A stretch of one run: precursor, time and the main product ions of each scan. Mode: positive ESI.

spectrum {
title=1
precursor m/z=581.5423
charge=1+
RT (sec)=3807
239.2358 <123>
240.2343 <47>
257.2174 <58>
267.3373 <63>
313.2698 <660>
563.5647 <1000>
}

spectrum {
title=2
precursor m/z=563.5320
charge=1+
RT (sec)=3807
121.0728 <62>
123.0846 <83>
135.0994 <94>
137.1348 <82>
149.1308 <87>
151.1733 <51>
163.1087 <94>
177.0971 <85>
191.1984 <75>
193.2212 <43>
205.1738 <68>
219.1152 <47>
233.2074 <62>
239.2472 <41>
289.2480 <547>
297.2967 <102>
307.2873 <1000>
}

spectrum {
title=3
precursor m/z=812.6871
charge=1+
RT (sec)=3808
183.9892 <1000>
207.9667 <90>
390.2994 <42>
392.2182 <66>
490.2121 <41>
544.6223 <41>
558.5482 <68>
605.7349 <109>
627.6224 <170>
629.5436 <79>
632.6721 <128>
648.7655 <41>
650.7019 <64>
714.6868 <183>
722.6993 <50>
725.5618 <285>
752.9312 <121>
753.5774 <989>
754.2565 <45>
783.7239 <59>
794.7640 <358>
795.8237 <49>
}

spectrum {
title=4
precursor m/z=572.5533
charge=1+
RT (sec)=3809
113.9452 <126>
147.9976 <417>
161.8500 <98>
165.7953 <293>
195.1311 <296>
199.8693 <177>
207.7698 <136>
243.2136 <151>
264.7664 <96>
319.2318 <435>
322.3069 <186>
403.3025 <221>
446.1978 <132>
474.0113 <115>
488.7668 <117>
509.0156 <71>
546.5603 <153>
553.6315 <255>
555.6917 <1000>
566.0159 <160>
567.7662 <99>
}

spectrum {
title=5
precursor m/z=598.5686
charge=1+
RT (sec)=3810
185.0259 <344>
262.3261 <825>
321.3431 <856>
501.4386 <304>
543.2549 <1000>
577.7684 <254>
580.7284 <189>
}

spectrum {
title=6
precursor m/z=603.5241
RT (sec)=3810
247.1603 <258>
265.3329 <1000>
267.2310 <241>
319.3557 <352>
529.5436 <292>
547.5311 <229>
}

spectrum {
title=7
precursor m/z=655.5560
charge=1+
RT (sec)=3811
93.0687 <48>
95.0843 <75>
105.0685 <68>
109.0998 <70>
119.0840 <64>
121.0995 <75>
131.0837 <79>
133.0993 <88>
135.1149 <62>
145.0989 <75>
147.1146 <55>
159.1145 <67>
161.1300 <86>
171.1143 <84>
173.1298 <87>
175.1454 <72>
185.1295 <79>
187.1454 <56>
199.1449 <78>
201.1610 <87>
211.1450 <68>
213.1603 <133>
215.1763 <75>
223.1451 <58>
227.1760 <144>
241.1552 <49>
251.1750 <48>
267.2065 <50>
269.2224 <237>
283.2010 <52>
283.2375 <163>
293.2223 <462>
311.2324 <1000>
329.2423 <76>
385.2671 <75>
655.5550 <712>
}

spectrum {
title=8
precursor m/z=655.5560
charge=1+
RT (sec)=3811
213.1712 <55>
227.1517 <63>
269.2236 <117>
293.2032 <279>
295.2470 <47>
311.2474 <1000>
329.2342 <64>
341.3515 <64>
381.4052 <49>
385.2669 <328>
387.3056 <191>
637.6037 <799>
}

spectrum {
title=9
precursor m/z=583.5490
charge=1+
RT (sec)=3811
343.7979 <112>
402.7854 <143>
447.9747 <54>
473.6925 <78>
480.4468 <140>
482.4472 <140>
484.2025 <203>
493.0534 <376>
526.3334 <341>
527.3939 <229>
564.2952 <278>
565.8409 <1000>
566.5466 <296>
}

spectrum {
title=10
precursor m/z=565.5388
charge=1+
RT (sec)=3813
95.0844 <213>
96.0877 <76>
97.1000 <1000>
98.1033 <389>
109.0998 <175>
110.1031 <79>
111.1154 <453>
112.1188 <188>
121.0997 <53>
123.1154 <87>
124.1186 <44>
125.1309 <83>
126.1343 <43>
135.1148 <47>
137.1304 <50>
298.2781 <53>
565.5413 <171>
}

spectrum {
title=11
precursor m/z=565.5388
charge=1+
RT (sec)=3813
125.1314 <55>
128.1548 <80>
135.1499 <65>
136.1250 <148>
137.1300 <90>
149.1502 <136>
150.1375 <137>
151.1802 <82>
156.1461 <43>
157.1902 <41>
163.1261 <70>
169.0999 <42>
177.2289 <171>
178.1591 <57>
191.2389 <40>
192.1473 <48>
220.1750 <42>
233.1044 <124>
234.2387 <52>
281.1529 <50>
297.2929 <243>
299.2957 <77>
308.3797 <1000>
309.3843 <851>
355.3068 <46>
547.6581 <67>
}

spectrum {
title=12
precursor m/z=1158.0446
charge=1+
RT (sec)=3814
388.9694 <64>
449.1799 <199>
498.4091 <459>
499.5241 <279>
520.8477 <255>
523.4366 <112>
529.3480 <268>
561.7697 <179>
665.5110 <79>
982.3258 <101>
996.9126 <1000>
1001.6509 <165>
1033.6095 <137>
1069.8741 <98>
1083.9796 <535>
1099.7781 <196>
1104.5457 <320>
1108.5275 <84>
1113.4465 <407>
1125.9298 <500>
1139.9583 <548>
1140.7371 <878>
1141.5004 <232>
}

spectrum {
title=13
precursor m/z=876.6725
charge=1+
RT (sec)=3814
184.0482 <386>
399.3420 <271>
437.3570 <89>
491.2986 <70>
508.1864 <253>
509.4952 <263>
540.2175 <104>
592.1440 <622>
620.6008 <161>
638.2626 <257>
667.3843 <165>
684.6093 <327>
696.5110 <41>
714.5255 <267>
731.3856 <73>
735.7943 <492>
740.7296 <44>
748.8087 <221>
753.6055 <147>
756.5923 <228>
775.2688 <100>
778.5531 <136>
789.1720 <119>
815.7223 <227>
816.4846 <141>
817.7673 <270>
818.8416 <69>
819.7738 <108>
843.6451 <187>
858.6871 <1000>
859.9281 <744>
}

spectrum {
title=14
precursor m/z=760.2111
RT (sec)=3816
149.0428 <255>
167.0533 <48>
184.0708 <1000>
221.0813 <178>
222.0833 <44>
223.0772 <43>
225.0396 <111>
239.0917 <69>
281.0473 <275>
282.0485 <97>
283.0453 <132>
299.0578 <326>
300.0578 <122>
301.0552 <151>
339.2849 <44>
340.2890 <43>
341.0138 <130>
342.0149 <68>
343.0115 <94>
355.0652 <151>
356.0665 <89>
357.0631 <116>
359.0235 <169>
360.0237 <84>
361.0218 <119>
368.3199 <70>
395.3463 <72>
396.3498 <103>
415.0309 <128>
416.0319 <97>
417.0292 <191>
429.0816 <63>
430.0847 <55>
431.0804 <110>
505.0988 <76>
}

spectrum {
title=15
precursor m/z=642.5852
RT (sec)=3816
193.0093 <341>
262.2476 <491>
264.2651 <687>
269.3309 <287>
276.2633 <403>
383.3161 <443>
459.0384 <296>
488.8409 <354>
517.7042 <321>
537.4967 <475>
563.4528 <346>
624.6104 <1000>
}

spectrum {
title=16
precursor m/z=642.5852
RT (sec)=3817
283.1470 <65>
314.3138 <69>
315.3775 <69>
339.3889 <52>
340.2787 <129>
341.3667 <212>
342.2751 <138>
343.3308 <114>
355.2304 <97>
368.4058 <52>
369.3254 <117>
383.3233 <88>
425.2620 <54>
523.6132 <51>
607.5555 <613>
612.6009 <86>
613.7731 <49>
614.5856 <43>
624.5705 <1000>
625.5807 <842>
634.0612 <41>
}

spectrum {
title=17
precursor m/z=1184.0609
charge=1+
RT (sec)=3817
305.0825 <99>
403.2825 <64>
482.8123 <83>
503.5703 <112>
513.4412 <132>
519.3687 <179>
557.3281 <68>
579.9990 <189>
768.3560 <88>
796.7546 <48>
845.2079 <113>
853.7639 <41>
877.0995 <71>
956.6860 <59>
968.1112 <132>
977.7601 <49>
998.6725 <242>
1065.6229 <95>
1067.3672 <70>
1082.2095 <72>
1110.1271 <294>
1119.6317 <79>
1124.7820 <101>
1125.4572 <91>
1126.2529 <101>
1140.5427 <93>
1141.4454 <86>
1142.8070 <49>
1154.2028 <121>
1166.0542 <1000>
1166.8125 <51>
1167.4675 <51>
}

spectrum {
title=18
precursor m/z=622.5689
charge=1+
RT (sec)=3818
311.2125 <43>
356.4362 <48>
387.1180 <66>
427.9132 <44>
441.2442 <44>
449.5159 <41>
458.4785 <46>
522.6356 <60>
561.2811 <42>
566.3006 <82>
587.8225 <148>
604.6413 <1000>
605.6574 <149>
608.3509 <41>
}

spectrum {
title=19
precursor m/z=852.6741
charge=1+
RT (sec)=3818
184.0015 <1000>
729.6060 <175>
793.6323 <386>
835.0747 <235>
}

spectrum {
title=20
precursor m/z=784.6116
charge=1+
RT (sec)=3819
95.0843 <64>
97.0999 <58>
109.0995 <46>
121.0991 <51>
135.1151 <44>
184.0705 <643>
292.2950 <53>
294.3114 <124>
311.2536 <80>
339.2844 <450>
364.2505 <49>
367.3166 <54>
390.2717 <101>
392.2868 <142>
393.3310 <1000>
395.3462 <695>
421.3621 <187>
446.3335 <55>
}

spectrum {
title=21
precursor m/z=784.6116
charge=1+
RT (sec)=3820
184.0193 <42>
339.3148 <63>
364.2021 <216>
390.2618 <734>
392.2826 <1000>
393.3304 <369>
395.3454 <195>
418.4179 <56>
421.4311 <94>
446.3141 <533>
474.3421 <110>
725.5658 <66>
766.6272 <542>
}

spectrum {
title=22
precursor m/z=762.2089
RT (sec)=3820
184.0133 <548>
185.0516 <57>
281.0333 <204>
282.0219 <147>
283.0183 <256>
284.0003 <78>
343.0351 <53>
357.1338 <43>
430.1240 <60>
431.1125 <174>
432.1056 <84>
433.0810 <104>
504.1872 <81>
505.1392 <264>
506.1310 <159>
507.0918 <255>
619.8250 <80>
620.6526 <1000>
621.6021 <183>
745.0547 <41>
}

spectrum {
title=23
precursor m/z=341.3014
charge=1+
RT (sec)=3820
93.0689 <13>
95.0845 <204>
96.0877 <16>
97.1001 <111>
98.1034 <12>
103.0741 <18>
107.0843 <11>
109.0999 <132>
110.1032 <11>
111.1155 <53>
117.0895 <10>
121.0996 <30>
122.1032 <15>
123.1154 <67>
125.0948 <9>
125.1310 <10>
135.1151 <26>
136.1185 <20>
137.1306 <29>
139.1100 <12>
149.1305 <12>
150.1340 <10>
151.1459 <12>
215.1977 <8>
249.2561 <9>
267.2658 <26>
285.2753 <130>
324.9826 <41>
341.3009 <1000>
}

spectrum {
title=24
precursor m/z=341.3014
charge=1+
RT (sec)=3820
83.1133 <101>
109.1325 <164>
111.1510 <120>
135.0590 <56>
137.1676 <122>
151.1768 <60>
247.2675 <40>
265.2692 <59>
266.3122 <58>
267.3111 <609>
285.3073 <1000>
341.3024 <869>
}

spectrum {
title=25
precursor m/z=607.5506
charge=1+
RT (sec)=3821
93.0687 <139>
94.0720 <65>
95.0843 <1000>
96.0876 <365>
97.0999 <482>
98.1033 <165>
107.0841 <100>
108.0873 <56>
109.0998 <668>
110.1031 <288>
111.1062 <40>
111.1154 <176>
112.1189 <92>
121.0995 <289>
122.1029 <157>
123.1152 <258>
124.1185 <123>
135.1149 <260>
136.1182 <132>
137.1304 <103>
138.1338 <45>
149.1300 <109>
150.1333 <71>
151.1461 <42>
163.1460 <45>
248.2418 <46>
266.2516 <51>
607.5477 <270>
}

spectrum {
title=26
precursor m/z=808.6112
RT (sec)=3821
361.2759 <120>
389.3235 <41>
420.4523 <104>
448.3799 <1000>
625.5588 <76>
628.7350 <120>
749.6526 <460>
765.6306 <312>
790.7743 <176>
808.6008 <155>
}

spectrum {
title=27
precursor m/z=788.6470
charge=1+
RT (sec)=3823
184.1016 <1000>
489.1359 <92>
489.8942 <75>
519.1319 <47>
547.3137 <42>
603.8829 <52>
643.7267 <65>
728.4771 <48>
729.5328 <98>
732.4839 <68>
}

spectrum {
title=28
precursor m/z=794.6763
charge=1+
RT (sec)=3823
184.0708 <214>
252.2652 <110>
264.2649 <1000>
282.2752 <110>
616.6309 <43>
}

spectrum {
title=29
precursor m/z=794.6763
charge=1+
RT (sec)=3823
264.2037 <474>
602.6971 <44>
614.6421 <1000>
616.6772 <132>
632.6516 <284>
}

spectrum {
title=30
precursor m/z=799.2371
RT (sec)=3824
183.9955 <478>
738.7062 <95>
739.6038 <1000>
755.5935 <55>
}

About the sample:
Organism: Homo sapiens
MS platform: LTQ Orbitrap Velos
Treatment: mock infection
Strain: Calu-3
Time: 48 h
Extract: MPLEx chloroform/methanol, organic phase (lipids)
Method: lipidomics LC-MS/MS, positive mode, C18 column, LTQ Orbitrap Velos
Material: cultured lung cells, lipid extract
Dataset: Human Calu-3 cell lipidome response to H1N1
